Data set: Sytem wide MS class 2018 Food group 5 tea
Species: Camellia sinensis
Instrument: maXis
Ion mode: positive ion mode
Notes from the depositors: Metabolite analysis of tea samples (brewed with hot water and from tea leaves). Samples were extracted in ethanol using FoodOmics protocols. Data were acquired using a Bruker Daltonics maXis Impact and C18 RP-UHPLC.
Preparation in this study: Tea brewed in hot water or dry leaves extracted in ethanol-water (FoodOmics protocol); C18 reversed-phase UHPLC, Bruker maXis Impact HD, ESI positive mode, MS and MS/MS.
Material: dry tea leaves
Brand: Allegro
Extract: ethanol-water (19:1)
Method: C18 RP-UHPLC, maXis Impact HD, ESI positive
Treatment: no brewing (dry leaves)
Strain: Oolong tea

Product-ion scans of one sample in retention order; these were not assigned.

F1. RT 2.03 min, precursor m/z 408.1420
strong (>30%): 217.0683 232.0719 241.0757
medium (5-30%): 140.0668 144.0370 149.0819 153.0408 166.0445 175.0517 194.0769 195.0577 195.0874 196.0487 204.0620 210.0773 223.0666 235.0777 269.0547 287.0636 320.1059
weak (<5%): 135.0293 138.0663 157.0408 196.0941 201.0725 214.0556 233.0750 243.0745 251.0449 255.0411 273.0489

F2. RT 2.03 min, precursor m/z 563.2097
strong (>30%): 293.0973
medium (5-30%): 195.0870 287.0196 293.0535 294.1013 305.0319 309.0659 325.0361 326.0402 327.0729
weak (<5%): 91.0555 307.0295 315.0587 323.0359 369.0793

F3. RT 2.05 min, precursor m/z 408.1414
strong (>30%): 217.0693 232.0716 241.0763 320.1062
medium (5-30%): 138.0657 144.0367 153.0414 166.0443 175.0492 194.0794 195.0576 195.0858 196.0485 204.0618 210.0763 223.0664 235.0790 269.0564 273.0481 287.0669
weak (<5%): 135.0314 149.0818 187.0449 201.0713 218.0706 234.0669 251.0453 255.0384

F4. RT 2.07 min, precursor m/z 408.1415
strong (>30%): 217.0691 232.0714 241.0762 320.1061
medium (5-30%): 138.0656 144.0363 149.0808 153.0418 166.0450 175.0493 194.0789 195.0575 195.0866 196.0487 204.0621 210.0768 223.0661 235.0794 269.0552 273.0501 287.0660
weak (<5%): 187.0448 201.0706 233.0724 234.0678 242.0774 251.0449 255.0392

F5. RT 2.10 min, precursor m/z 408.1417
strong (>30%): 217.0687 232.0713 241.0765 320.1062
medium (5-30%): 138.0651 144.0363 149.0825 153.0415 166.0448 175.0494 194.0788 195.0577 195.0857 196.0471 204.0621 210.0764 223.0658 235.0778 255.0399 269.0563 273.0503 287.0653
weak (<5%): 122.0414 135.0311 187.0438 201.0705 233.0722 242.0766 251.0430

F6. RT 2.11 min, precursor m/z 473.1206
strong (>30%): 84.9593 297.0509 315.0609
medium (5-30%): 102.9704 195.0861 279.0408 287.0605 298.0526 301.0684 316.0594
weak (<5%): 232.0704

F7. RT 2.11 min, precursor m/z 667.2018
strong (>30%): 297.0503 315.0609
medium (5-30%): 279.0396 298.0529 316.0632 473.1192
weak (<5%): 84.9603 195.0882

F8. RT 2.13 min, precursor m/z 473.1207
strong (>30%): 84.9595 297.0506 315.0608
medium (5-30%): 102.9687 138.0661 195.0883 279.0405 280.0416 298.0581 301.0727 316.0594 319.0512
weak (<5%): 301.0508

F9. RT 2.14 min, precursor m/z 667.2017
strong (>30%): 297.0497 315.0608
medium (5-30%): 84.9591 195.0879 279.0393 298.0551 316.0636 473.1169
weak (<5%): 491.1331

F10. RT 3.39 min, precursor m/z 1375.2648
strong (>30%): 139.0383 289.0694 459.0921
medium (5-30%): 140.0420 151.0385 153.0175 290.0742 307.0797 460.0948

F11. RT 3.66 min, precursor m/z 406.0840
strong (>30%): 303.0490
medium (5-30%): 98.9750 201.0063 219.0172 237.0285 261.0333 304.0514 305.0569 377.0167 395.0252
weak (<5%): 124.9905 158.9957 177.0098 189.0072 287.0446 325.0523

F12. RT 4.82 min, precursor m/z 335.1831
strong (>30%): 335.1820
medium (5-30%): 153.0162 207.0654
weak (<5%): 147.0414 175.0394

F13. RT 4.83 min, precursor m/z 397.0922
strong (>30%): 397.0918
medium (5-30%): 325.0707
weak (<5%): 121.0269 137.0577 267.0612 295.0627 297.0759 299.0513 308.0720 311.0565 323.0522 324.0597 326.0720 337.0750 354.0689 379.0796

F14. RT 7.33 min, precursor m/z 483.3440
strong (>30%): 483.3449
medium (5-30%): 481.3298

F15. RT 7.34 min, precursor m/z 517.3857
strong (>30%): 515.3697 517.3845
medium (5-30%): 327.2656 514.3530
weak (<5%): 331.2273

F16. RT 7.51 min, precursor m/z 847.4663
strong (>30%): 847.4668
medium (5-30%): 313.2703 591.2304 845.5032

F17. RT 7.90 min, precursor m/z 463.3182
strong (>30%): 463.3199
medium (5-30%): 461.3106

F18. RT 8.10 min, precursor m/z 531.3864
strong (>30%): 531.3844
medium (5-30%): 529.3525

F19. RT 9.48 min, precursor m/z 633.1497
strong (>30%): 633.1497
weak (<5%): 90.9780

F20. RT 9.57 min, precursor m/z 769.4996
strong (>30%): 184.0732 195.0038
medium (5-30%): 575.5024 597.4882 599.4939 769.5096
weak (<5%): 576.5110 577.5131

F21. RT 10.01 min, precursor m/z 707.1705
strong (>30%): 707.1685
medium (5-30%): 200.9562

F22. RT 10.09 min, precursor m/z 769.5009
strong (>30%): 184.0724 195.0020
medium (5-30%): 597.4853 598.5015 599.5018 766.5328 769.5030

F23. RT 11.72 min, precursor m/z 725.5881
strong (>30%): 317.2093 685.4353 686.4412 725.5845
medium (5-30%): 295.8946 318.2142 687.4481
weak (<5%): 226.9493 495.2649

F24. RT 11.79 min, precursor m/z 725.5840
strong (>30%): 317.2086 685.4355 725.5831
medium (5-30%): 318.2109 686.4393 687.4383
weak (<5%): 226.9487

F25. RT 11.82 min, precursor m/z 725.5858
strong (>30%): 317.2097 725.5830
medium (5-30%): 295.8932 317.8774 318.2126 685.4404 686.4398
weak (<5%): 158.9625 319.2149

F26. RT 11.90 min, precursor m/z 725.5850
strong (>30%): 317.2087 725.5848
medium (5-30%): 318.2132 319.2162
weak (<5%): 685.4401

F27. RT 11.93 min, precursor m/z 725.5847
strong (>30%): 317.2084 725.5860
medium (5-30%): 318.2122

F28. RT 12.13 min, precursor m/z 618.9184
strong (>30%): 475.9943 540.0018 558.0159 615.5837 616.5797
medium (5-30%): 195.9674 289.9456 295.8983 368.9558 393.9700 415.9754 455.9862 477.9912

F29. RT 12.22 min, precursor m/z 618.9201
strong (>30%): 540.0078 615.5823 616.5785
medium (5-30%): 317.8800 393.9723 455.9908 477.9866 558.0126

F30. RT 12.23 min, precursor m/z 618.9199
strong (>30%): 477.9897 540.0046 558.0164 615.5787 616.5828
medium (5-30%): 87.9766 158.9676 195.9729 331.9547 351.9613 393.9677 413.9716 541.0061 559.0214

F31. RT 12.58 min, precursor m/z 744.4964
strong (>30%): 744.4923
medium (5-30%): 158.9634 386.9710 728.8244 729.4944 742.5005 742.9944

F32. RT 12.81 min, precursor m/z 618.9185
strong (>30%): 540.0076 558.0151 615.5793 616.5801
medium (5-30%): 195.9769 475.9987

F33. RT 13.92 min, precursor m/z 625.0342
strong (>30%): 622.0289
medium (5-30%): 540.0057 623.0324
weak (<5%): 477.9884 558.0166
